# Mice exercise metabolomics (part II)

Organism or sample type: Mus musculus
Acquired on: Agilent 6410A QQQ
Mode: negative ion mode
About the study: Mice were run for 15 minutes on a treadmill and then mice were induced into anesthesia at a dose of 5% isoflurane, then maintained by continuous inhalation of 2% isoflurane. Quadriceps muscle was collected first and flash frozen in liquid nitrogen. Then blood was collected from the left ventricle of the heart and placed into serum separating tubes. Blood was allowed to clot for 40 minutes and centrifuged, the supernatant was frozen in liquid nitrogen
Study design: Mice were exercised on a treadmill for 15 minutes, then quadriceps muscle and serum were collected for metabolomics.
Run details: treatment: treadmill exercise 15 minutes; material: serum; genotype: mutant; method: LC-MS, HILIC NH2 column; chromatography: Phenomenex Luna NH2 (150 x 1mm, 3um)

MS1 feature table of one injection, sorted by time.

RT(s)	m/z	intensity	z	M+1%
109	345.092	1.5e3	-	-
109	503.276	1.4e3	-	-
109	501.262	1.0e3	-	-
109	486.253	1.0e3	-	-
109	388.136	1.0e3	-	-
110	141.019	2.8e3	-	-
110	134.896	2.1e3	-	-
110	208.937	1.9e3	-	-
110	480.307	1.6e3	-	-
110	515.282	1.3e3	-	-
110	199.808	1.2e3	-	-
110	470.257	1.1e3	-	-
110	529.292	1.1e3	-	-
110	635.355	9.0e2	-	-
111	433.293	1.5e3	-	-
111	552.312	1.2e3	-	-
111	579.339	1.0e3	-	-
111	449.284	9.0e2	-	-
111	577.342	8.1e2	-	-
112	404.291	1.3e3	-	-
112	880.022	1.1e3	-	-
112	585.348	9.9e2	-	-
112	386.283	7.8e2	-	-
113	774.540	3.0e3	-	-
113	763.539	2.8e3	-	-
113	772.530	1.9e3	-	-
113	410.327	1.9e3	-	-
113	773.533	1.9e3	-	-
113	786.514	1.7e3	-	-
113	740.507	1.6e3	-	-
113	775.560	1.6e3	-	-
113	604.510	1.2e3	-	-
113	902.521	1.1e3	-	-
113	447.268	1.1e3	-	-
113	210.104	7.9e2	-	-
114	501.269	9.2e2	-	-
116	748.519	2.0e3	-	-
116	782.545	8.7e2	-	-
117	572.482	3.8e3	1	40
117	876.584	2.5e3	-	-
117	763.547	2.1e3	-	-
117	825.574	1.6e3	-	-
117	421.148	1.5e3	-	-
117	721.484	1.1e3	-	-
117	722.493	1.1e3	-	-
118	854.579	3.8e3	1	45
118	435.288	3.6e3	-	-
118	723.517	3.5e3	1	47
118	824.560	3.4e3	-	-
118	685.591	3.3e3	1	70
118	599.500	3.1e3	-	-
118	802.563	3.1e3	1	56
118	778.558	2.9e3	1	57
118	873.693	2.8e3	-	-
118	374.302	2.6e3	-	-
118	744.557	2.5e3	-	-
118	830.584	2.4e3	1	62
118	770.562	2.1e3	-	-
118	824.654	1.8e3	1	72
118	614.527	1.8e3	1	58
118	749.514	1.8e3	-	-
118	874.659	1.7e3	-	-
118	639.542	1.5e3	1	67
118	777.553	1.4e3	-	-
118	800.547	1.2e3	-	-
118	859.678	1.1e3	-	-
118	391.257	1.1e3	-	-
118	239.065	1.1e3	-	-
118	912.573	9.5e2	1	63
118	659.540	9.4e2	-	-
118	578.552	9.1e2	-	-
118	353.328	8.6e2	-	-
118	647.480	8.4e2	-	-
118	550.523	8.3e2	-	-
118	906.614	8.3e2	-	-
119	812.538	3.3e3	1	45
119	729.561	3.0e3	1	53
119	562.521	2.5e3	1	46
119	649.503	2.5e3	1	48
119	776.559	2.3e3	-	-
119	771.533	2.1e3	-	-
119	742.544	2.1e3	1	59
119	536.506	2.0e3	1	45
119	253.218	2.0e3	-	-
119	242.177	1.9e3	-	-
119	620.593	1.8e3	1	40
119	529.462	1.8e3	-	-
119	695.639	1.7e3	-	-
119	285.221	1.6e3	-	-
119	858.596	1.5e3	-	-
119	692.620	1.5e3	-	-
119	773.537	1.5e3	-	-
119	665.537	1.5e3	-	-
119	711.543	1.5e3	1	50
119	668.573	1.2e3	-	-
119	753.558	1.2e3	-	-
119	756.557	1.1e3	-	-
119	605.488	1.1e3	-	-
119	667.550	1.0e3	-	-
119	663.517	1.0e3	-	-
